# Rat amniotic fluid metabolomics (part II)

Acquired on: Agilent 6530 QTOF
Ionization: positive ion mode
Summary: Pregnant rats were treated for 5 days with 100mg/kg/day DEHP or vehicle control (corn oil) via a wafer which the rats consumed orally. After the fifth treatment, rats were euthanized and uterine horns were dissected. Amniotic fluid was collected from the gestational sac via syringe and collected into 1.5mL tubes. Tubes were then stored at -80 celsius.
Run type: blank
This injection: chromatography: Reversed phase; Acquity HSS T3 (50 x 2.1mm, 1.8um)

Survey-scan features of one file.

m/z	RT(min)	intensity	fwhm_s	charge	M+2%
431.316	21.89	7.0e4	3	1	-
609.341	21.89	6.0e4	3	1	9
453.298	21.89	3.6e4	3	1	-
526.306	21.93	3.6e4	3	2	-
542.322	21.94	5.4e5	4	1	-
604.291	21.94	2.8e4	3	1	10
520.340	21.95	1.2e6	3	1	6
279.648	21.95	4.3e5	3	2	-
539.312	21.95	1.2e5	3	2	-
288.634	21.95	3.6e4	3	2	-
551.312	21.96	3.8e4	3	2	-
544.340	21.97	3.4e5	3	1	6
482.325	21.97	2.7e5	3	1	5
291.648	21.97	1.3e5	4	2	-
260.640	21.97	1.2e5	4	2	-
478.294	21.97	6.2e4	3	1	5
566.322	21.98	1.7e5	4	1	-
504.307	21.98	1.6e5	4	1	6
568.338	21.98	6.2e4	2	1	6
590.322	21.99	3.4e4	3	1	8
385.293	22.00	1.6e5	5	1	4
502.294	22.00	7.8e4	3	1	-
270.624	22.00	3.9e4	3	2	-
526.295	22.01	3.3e4	3	1	-
143.960	22.01	4.1e4	59	-	-
184.986	22.01	3.9e4	67	1	43
429.320	22.03	5.2e5	5	1	4
245.159	22.03	3.5e4	4	2	-
321.241	22.04	1.5e5	3	1	-
355.225	22.04	8.2e4	2	1	-
265.148	22.04	4.6e4	2	-	-
473.346	22.05	4.2e5	4	1	5
279.648	22.06	5.1e5	3	2	-
517.372	22.06	1.8e5	4	1	6
542.323	22.06	7.2e5	5	1	-
539.313	22.06	3.5e5	3	2	-
798.979	22.06	1.4e5	3	2	-
288.634	22.06	4.3e4	5	-	-
548.299	22.06	4.2e4	4	2	-
520.341	22.08	3.5e6	4	1	6
810.978	22.08	6.2e4	4	2	-
551.313	22.09	9.3e4	5	2	-
544.340	22.10	9.3e5	4	1	6
568.340	22.10	1.6e5	4	1	-
566.322	22.10	1.4e5	5	1	-
561.397	22.10	6.2e4	5	1	-
997.625	22.10	4.3e4	4	1	-
563.315	22.10	3.3e4	4	2	-
478.294	22.11	1.7e5	3	1	5
502.295	22.11	1.2e5	3	1	5
526.294	22.11	5.8e4	3	-	-
530.291	22.11	2.9e4	2	2	-
527.311	22.12	1.1e5	4	2	-
786.976	22.12	3.8e4	3	2	-
496.340	22.13	2.1e6	3	1	5
991.672	22.13	2.6e5	3	1	17
762.976	22.13	5.7e4	3	2	-
774.976	22.13	4.5e4	3	2	-
524.291	22.13	3.2e4	4	2	-
518.322	22.14	5.3e5	4	1	-
267.648	22.14	3.8e5	4	2	-
515.312	22.14	1.7e5	3	2	-
508.339	22.15	4.8e4	4	1	8
323.255	22.17	2.9e4	5	1	-
546.356	22.18	7.7e4	3	1	-
568.338	22.18	7.5e4	3	-	-
292.655	22.18	4.4e4	3	2	-
125.986	22.20	3.5e5	5	1	1
84.960	22.20	1.2e5	5	1	1
184.985	22.20	4.6e4	6	1	42
143.959	22.21	5.0e4	6	-	-
321.240	22.21	3.9e4	4	1	-
267.648	22.22	5.4e5	2	2	-
570.353	22.22	4.1e4	3	1	-
580.291	22.22	3.1e4	2	1	-
518.322	22.23	7.6e5	8	1	-
515.312	22.23	3.7e5	2	2	-
762.977	22.23	2.0e5	5	2	-
524.800	22.23	2.8e4	6	2	-
496.341	22.25	4.4e6	5	1	6
991.672	22.26	3.4e6	3	1	20
454.293	22.28	3.2e4	4	1	-
787.985	22.29	3.8e4	3	2	-
267.648	22.30	4.3e5	4	2	-
546.356	22.30	3.3e5	3	1	6
540.320	22.30	8.6e4	3	2	-
276.634	22.30	3.0e4	4	2	-
568.337	22.31	1.1e5	4	1	-
292.655	22.31	7.6e4	3	2	-
357.240	22.32	1.9e5	3	1	4
317.247	22.32	5.0e4	3	1	5
570.352	22.33	4.1e4	3	1	-
592.336	22.33	2.9e4	3	1	-
125.986	22.34	2.8e5	4	1	1
84.960	22.34	9.9e4	4	-	-
143.959	22.34	4.7e4	5	-	-
349.216	22.35	5.7e4	2	1	-
528.321	22.36	6.3e4	3	2	-
522.356	22.38	2.7e6	4	1	6
544.338	22.38	7.2e5	6	1	-
